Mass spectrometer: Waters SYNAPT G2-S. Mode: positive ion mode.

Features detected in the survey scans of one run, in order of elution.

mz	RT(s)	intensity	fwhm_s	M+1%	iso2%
179.106	217	1.7e3	5	-	-
254.138	217	1.7e3	5	-	-
294.132	217	1.4e3	4	-	-
344.196	217	1.3e3	4	-	-
308.148	217	8.5e2	4	-	-
151.112	217	7.8e2	10	-	-
268.154	217	6.7e2	4	-	-
131.003	217	3.6e2	14	-	-
461.107	218	2.3e3	4	-	-
341.217	218	6.3e2	4	-	-
385.183	219	1.4e3	4	-	-
253.143	219	8.3e2	9	-	-
159.957	219	4.9e2	4	-	-
337.159	219	4.3e2	4	-	-
107.049	219	4.2e2	10	-	-
207.065	219	3.8e2	17	-	-
144.034	219	3.8e2	11	-	-
372.237	220	2.7e3	5	24	-
293.138	220	8.5e2	7	-	-
194.118	220	5.4e2	7	-	-
513.137	221	7.0e2	4	-	-
207.102	222	1.4e3	5	-	-
295.189	222	5.5e2	4	-	-
409.148	222	4.4e2	6	-	-
221.153	222	4.3e2	10	-	-
249.146	223	3.9e3	4	15	-
239.139	223	2.0e3	5	-	-
134.096	223	1.6e3	4	-	-
176.107	223	1.2e3	7	-	-
265.142	223	8.5e2	9	-	-
221.129	223	8.2e2	4	-	-
263.139	223	7.6e2	7	-	-
220.043	223	7.6e2	4	-	-
221.117	223	6.8e2	8	-	-
254.156	223	4.9e2	10	-	-
281.149	224	5.5e3	5	-	-
368.148	224	1.1e3	3	-	-
195.100	224	1.0e3	4	-	-
148.112	224	8.8e2	4	-	-
297.168	224	5.2e2	10	-	-
173.132	224	4.9e2	6	-	-
223.095	224	4.4e2	5	-	-
153.128	225	7.1e3	5	-	-
149.133	225	6.8e3	5	-	-
195.138	225	5.0e3	5	-	-
206.154	225	4.5e3	5	-	-
181.086	225	4.0e3	5	-	-
217.122	225	3.5e3	5	16	-
118.050	225	2.9e3	5	-	-
309.110	225	2.8e3	5	-	-
372.238	225	2.7e3	5	-	-
481.248	225	2.7e3	4	-	-
133.101	225	2.7e3	5	-	-
193.122	225	2.6e3	5	-	-
189.128	225	2.4e3	5	-	-
135.081	225	2.4e3	5	-	-
323.183	225	1.9e3	5	-	-
207.138	225	1.8e3	5	-	-
159.116	225	1.6e3	5	-	-
276.178	225	1.5e3	5	-	-
151.112	225	1.4e3	5	-	-
224.165	225	1.3e3	5	-	-
267.120	225	1.2e3	8	-	-
275.126	225	1.1e3	6	-	-
107.085	225	1.1e3	6	-	-
100.039	225	7.2e2	5	-	-
123.080	225	6.9e2	6	-	-
383.115	225	6.8e2	6	-	-
290.106	225	6.5e2	5	-	-
131.086	225	6.3e2	6	-	-
175.112	225	4.8e2	26	-	-
118.065	225	4.4e2	6	-	-
163.075	225	3.9e2	7	-	-
247.169	225	3.7e2	7	-	-
299.055	226	4.9e3	6	-	-
399.206	226	3.7e3	4	-	-
226.075	226	1.7e3	5	-	-
273.111	226	1.7e3	7	-	-
232.092	226	1.1e3	4	-	-
286.107	226	1.1e3	4	-	-
272.118	226	9.3e2	5	-	-
311.143	226	7.2e2	6	-	-
471.124	226	6.9e2	5	-	-
113.986	226	6.3e2	5	-	-
147.081	226	5.5e2	8	-	-
117.070	226	4.6e2	6	-	-
374.254	226	4.4e2	10	-	-
121.101	226	4.3e2	13	-	-
321.168	226	4.3e2	7	-	-
151.076	226	4.1e2	11	-	-
280.097	226	3.5e2	50	-	-
209.117	228	3.7e3	5	-	-
411.161	228	2.8e3	6	-	-
331.082	228	1.4e3	5	-	-
163.111	228	8.2e2	9	-	-
295.152	228	7.7e2	10	-	-
191.143	228	5.9e2	12	-	-
209.154	228	5.9e2	7	-	-
455.186	228	5.0e2	5	-	-
191.107	228	4.6e2	20	-	-
205.122	228	3.9e2	8	-	-
507.113	229	3.6e3	5	-	-
216.139	229	4.5e2	3	-	-
156.066	230	6.7e2	4	-	-
238.143	230	6.1e2	7	-	-
278.137	230	4.1e2	7	-	-
203.110	231	5.6e3	5	-	-
125.096	231	3.7e3	5	-	-
251.164	231	1.6e3	5	-	-
143.107	231	1.3e3	4	-	-
167.070	232	4.3e3	4	13	-
121.065	232	3.3e3	4	-	-
249.073	232	3.0e3	4	-	-
291.157	232	2.5e3	4	-	-
249.147	232	2.4e3	4	-	-
477.103	232	1.3e3	5	-	-
233.154	232	1.3e3	7	-	-
357.087	232	1.2e3	6	-	-
265.039	232	8.9e2	4	-	-
309.167	232	3.6e2	7	-	-
247.133	233	2.0e3	4	-	-
265.143	233	1.9e3	5	-	-
219.138	233	8.5e2	6	-	-
229.121	233	6.1e2	6	-	-
301.072	233	5.8e2	25	-	-
201.128	233	5.6e2	5	-	-
263.127	234	1.6e3	5	-	-
245.117	234	7.5e2	6	-	-
217.122	234	6.3e2	6	-	-
343.222	234	4.0e2	4	-	-
266.139	235	1.7e3	5	20	-
376.269	235	1.5e3	4	-	-
516.248	235	1.4e3	8	-	-
582.217	235	9.8e2	4	-	-
538.229	235	4.2e2	7	-	-
370.222	236	7.2e2	6	-	-
416.263	236	6.5e2	6	-	-
177.163	236	6.1e2	5	-	-
398.254	236	5.8e2	5	-	-
277.601	236	4.1e2	8	-	-
395.163	237	8.5e2	4	-	-
285.076	237	7.8e2	4	-	-
461.108	237	6.5e2	5	-	-
344.242	237	5.7e2	4	-	-
187.146	238	5.2e2	9	-	-
517.252	238	4.4e2	9	-	-
286.108	238	3.6e2	6	-	-
249.147	239	1.6e3	5	-	-
371.167	239	7.2e2	4	-	-
385.184	239	5.5e2	6	-	-
137.059	239	5.0e2	6	-	-
272.059	241	1.5e3	6	-	-
512.155	241	1.2e3	5	-	-
130.049	241	5.3e2	5	-	-
477.101	241	4.1e2	6	-	-
164.107	242	2.9e3	7	-	-
166.086	242	1.1e3	5	-	-
299.127	242	4.0e2	13	-	-
264.121	244	5.0e3	5	-	-
135.117	244	4.9e3	5	-	-
392.228	244	3.7e3	4	26	-
413.153	244	3.2e3	5	-	-
177.127	244	2.2e3	5	-	-
224.128	244	2.0e3	6	-	-
325.175	244	1.7e3	5	-	-
295.188	244	1.6e3	4	-	-
223.169	244	1.5e3	6	-	-
381.149	244	1.5e3	5	-	-
459.152	244	1.4e3	5	-	-
463.086	244	1.0e3	6	-	-
107.086	244	9.6e2	7	-	-
399.160	244	9.4e2	5	-	-
121.101	244	8.0e2	6	-	-
149.133	244	6.6e2	6	-	-
125.060	244	6.3e2	5	-	-
223.094	244	6.2e2	7	-	-
118.065	244	5.2e2	5	-	-
159.117	244	5.0e2	6	-	-
419.166	244	4.8e2	6	-	-
321.168	244	4.4e2	5	-	-
139.076	244	4.1e2	6	-	-
293.135	244	3.6e2	13	-	-
449.177	245	2.0e3	5	-	-
444.222	245	1.9e3	5	-	-
265.143	245	1.7e3	5	-	-
149.097	245	1.3e3	8	-	-
241.180	245	9.6e2	7	-	-
258.169	245	8.8e2	4	-	-
133.101	245	7.6e2	7	-	-
213.149	245	5.8e2	5	-	-
287.054	245	4.7e2	7	-	-
253.141	245	4.5e2	3	-	-
109.102	245	3.9e2	11	-	-
178.123	245	3.9e2	5	-	-
165.055	246	2.0e3	4	-	-
207.065	246	1.4e3	4	-	-
349.125	246	9.5e2	4	-	-
267.120	246	9.3e2	6	-	-
165.091	246	8.1e2	7	-	-
137.096	246	8.1e2	4	-	-
151.076	246	7.1e2	6	-	-
249.112	246	5.8e2	7	-	-
280.152	246	5.3e2	5	-	-
299.092	246	5.3e2	3	-	-
413.265	246	4.3e2	12	-	-
425.214	246	4.2e2	4	-	-
105.070	246	3.5e2	9	-	-
178.087	246	3.5e2	5	-	-
347.113	247	1.4e3	4	-	-
239.059	247	7.1e2	7	-	-
131.087	247	5.5e2	8	-	-
385.147	247	4.2e2	5	-	-
270.170	248	1.3e3	4	-	-
459.092	248	8.9e2	4	-	-
309.086	248	8.3e2	4	-	-
485.120	248	8.0e2	5	-	-
252.160	248	7.9e2	9	-	-
368.208	248	6.7e2	6	-	-
261.112	249	1.4e3	5	-	-
243.102	249	9.7e2	4	-	-
281.173	249	5.3e2	9	-	-
229.123	250	2.5e3	5	-	-
231.076	250	1.0e3	6	-	-
411.199	250	7.6e2	4	-	-
177.164	250	6.8e2	5	-	-
149.060	250	5.2e2	7	-	-
325.151	251	2.2e3	5	-	-
240.159	251	1.3e3	4	-	-
411.161	251	7.0e2	4	-	-
171.150	251	5.1e2	5	-	-
194.118	251	5.0e2	35	-	-
131.003	251	4.8e2	78	-	-
193.122	251	3.5e2	29	-	-
233.078	252	1.6e3	6	-	-
195.138	252	1.1e3	4	-	-
144.992	252	9.5e2	66	-	-
268.154	252	9.2e2	6	-	-
220.170	252	9.0e2	4	-	-
341.243	252	7.3e2	5	-	-
164.107	252	4.2e2	4	-	-
354.190	252	3.8e2	5	-	-
151.112	253	5.8e2	6	-	-
251.162	254	2.8e3	7	18	-
130.008	254	6.2e2	62	-	-
175.148	254	4.0e2	10	-	-
106.992	255	4.7e2	20	-	-
264.121	256	3.7e2	14	-	-
372.237	257	1.5e3	9	-	-
485.191	257	1.1e3	5	-	-
224.128	257	4.2e2	9	-	-
407.167	258	3.1e3	6	-	-
173.133	258	1.5e3	6	-	-
209.154	258	1.2e3	5	-	-
367.174	258	9.0e2	7	-	-
423.134	258	7.9e2	7	-	-
191.143	260	2.9e3	7	15	-
301.071	260	1.2e3	6	-	-
109.065	260	6.9e2	5	-	-
270.171	260	6.0e2	5	-	-
385.183	260	5.7e2	6	-	-
135.081	260	5.2e2	7	-	-
231.138	260	4.6e2	7	-	-
334.204	260	4.3e2	6	-	-
472.214	260	4.2e2	5	-	-
237.146	261	3.3e3	6	19	-
308.147	261	1.2e3	8	-	-
167.107	261	9.9e2	6	-	-
195.137	261	7.5e2	7	-	-
130.050	261	5.6e2	9	-	-
414.763	261	4.4e2	5	-	-
268.155	262	9.7e2	10	-	-
207.099	262	7.3e2	8	-	-
170.060	263	5.3e2	4	-	-
250.144	263	5.2e2	5	-	-
394.222	263	4.5e2	4	-	-
417.155	263	4.1e2	10	-	-
133.065	263	4.1e2	8	-	-
299.127	264	9.2e2	6	34	-
360.147	264	9.2e2	8	-	-
286.106	264	7.4e2	4	-	-
281.117	264	7.0e2	5	-	-
226.074	264	5.3e2	3	-	-
243.101	264	4.1e2	10	-	-
266.141	264	4.0e2	6	-	-
275.092	265	1.5e3	5	-	-
451.123	265	6.7e2	4	-	-
497.067	265	3.7e2	5	-	-
299.055	266	5.5e3	5	20	-
259.096	266	6.2e2	4	-	-
205.122	266	4.8e2	6	-	-
367.010	267	4.0e2	14	-	-
287.055	268	6.2e2	12	-	-
221.154	268	4.6e2	14	-	-
182.154	268	4.5e2	6	-	-
271.077	269	7.0e2	4	-	-
324.061	269	3.9e2	19	-	-
277.047	270	5.2e3	4	17	-
412.142	270	4.5e3	6	20	-
458.202	270	1.5e3	4	-	-
364.138	270	1.5e3	5	-	-
239.059	270	1.5e3	6	-	-
265.142	270	1.3e3	5	-	-
325.212	270	9.2e2	5	-	-
299.092	270	7.9e2	4	-	-
165.091	270	7.4e2	5	-	-
285.103	270	5.5e2	8	-	-
217.105	270	4.5e2	8	-	-
261.074	270	4.4e2	4	-	-
188.107	270	4.3e2	3	-	-
339.017	270	3.6e2	4	-	-
390.121	271	1.9e3	5	-	-
396.111	271	9.0e2	5	-	-
395.077	271	7.0e2	4	-	-
236.111	271	6.8e2	8	-	-
247.132	271	4.0e2	16	-	-
233.116	271	3.7e2	7	-	-
197.062	272	9.3e2	3	-	-
163.040	272	7.5e2	6	-	-
267.157	272	3.7e2	7	-	-
257.080	274	3.5e3	6	-	-
123.044	274	1.1e3	31	-	-
145.030	274	9.4e2	43	-	-
372.239	274	6.9e2	6	-	-
441.245	274	5.6e2	5	-	-
799.168	274	5.4e2	15	-	-
121.019	274	4.8e2	7	-	-
195.102	274	4.0e2	6	-	-
353.066	275	1.1e3	6	-	-
293.136	275	3.5e2	12	-	-
323.058	276	2.4e3	17	-	-
361.005	276	1.6e3	19	-	-
339.054	276	8.2e2	19	-	-
158.003	276	7.2e2	48	-	-
297.148	276	4.3e2	8	-	-
226.144	277	2.0e3	4	-	-
406.185	277	1.6e3	6	22	-
266.136	277	6.8e2	6	-	-
390.155	277	4.2e2	5	-	-
272.149	278	5.7e2	4	-	-
209.118	278	5.0e2	7	-	-
280.098	278	4.8e2	13	-	-
230.155	278	4.7e2	4	-	-
367.022	278	4.7e2	18	-	-
214.917	278	3.8e2	35	-	-
150.092	279	1.2e3	5	11	-
232.181	279	9.1e2	4	-	-
168.102	279	7.7e2	4	-	-
276.171	279	4.8e2	5	-	-
285.075	280	1.8e3	5	-	-
253.177	280	9.7e2	6	-	-
447.091	280	7.7e2	7	-	-
103.008	281	7.9e2	31	-	-
445.112	282	7.2e3	5	25	5
269.081	282	3.0e3	7	23	-
237.148	282	7.9e2	14	-	-
159.957	282	6.3e2	16	-	-
166.959	282	4.8e2	33	-	-
200.128	283	4.3e3	5	13	-
243.101	283	1.2e3	26	-	-
298.108	283	7.2e2	5	-	-
147.116	283	4.3e2	15	-	-
201.149	284	1.0e3	5	-	-
399.163	284	1.0e3	4	-	-
175.148	284	8.3e2	5	-	-
125.096	284	8.0e2	5	-	-
193.158	284	7.3e2	4	-	-
421.038	284	6.3e2	17	-	-
409.183	284	5.3e2	4	-	-
165.128	284	4.5e2	5	-	-
367.017	284	4.2e2	22	-	-
359.170	284	4.1e2	5	-	-
275.092	284	3.5e2	5	-	-
192.048	286	5.7e2	4	-	-
415.127	286	4.6e2	5	-	-
265.086	286	4.0e2	8	-	-
400.110	287	4.9e2	13	-	-
265.083	287	4.3e2	26	-	-
388.177	287	4.0e2	16	-	-
344.153	288	1.5e3	10	20	-
362.163	288	9.2e2	13	29	-
287.054	288	4.4e2	11	-	-
327.122	289	1.5e3	6	-	-
249.147	289	9.1e2	6	21	-
285.112	289	8.9e2	4	-	-
238.075	289	6.8e2	11	-	-
384.145	289	5.5e2	17	38	-
239.058	289	5.3e2	5	-	-
397.125	289	4.5e2	4	-	-
323.181	289	4.1e2	7	-	-
149.060	291	8.9e2	6	-	-
102.013	292	1.4e3	37	-	-
267.157	292	8.9e2	5	-	-
297.144	292	6.0e2	18	-	-
345.187	292	4.0e2	24	-	-
209.152	292	3.7e2	7	-	-
113.965	293	5.3e2	10	-	-
235.133	293	3.4e2	35	-	-
271.060	294	4.6e3	39	-	-
289.108	294	5.9e2	6	-	-
160.965	294	4.1e2	8	-	-
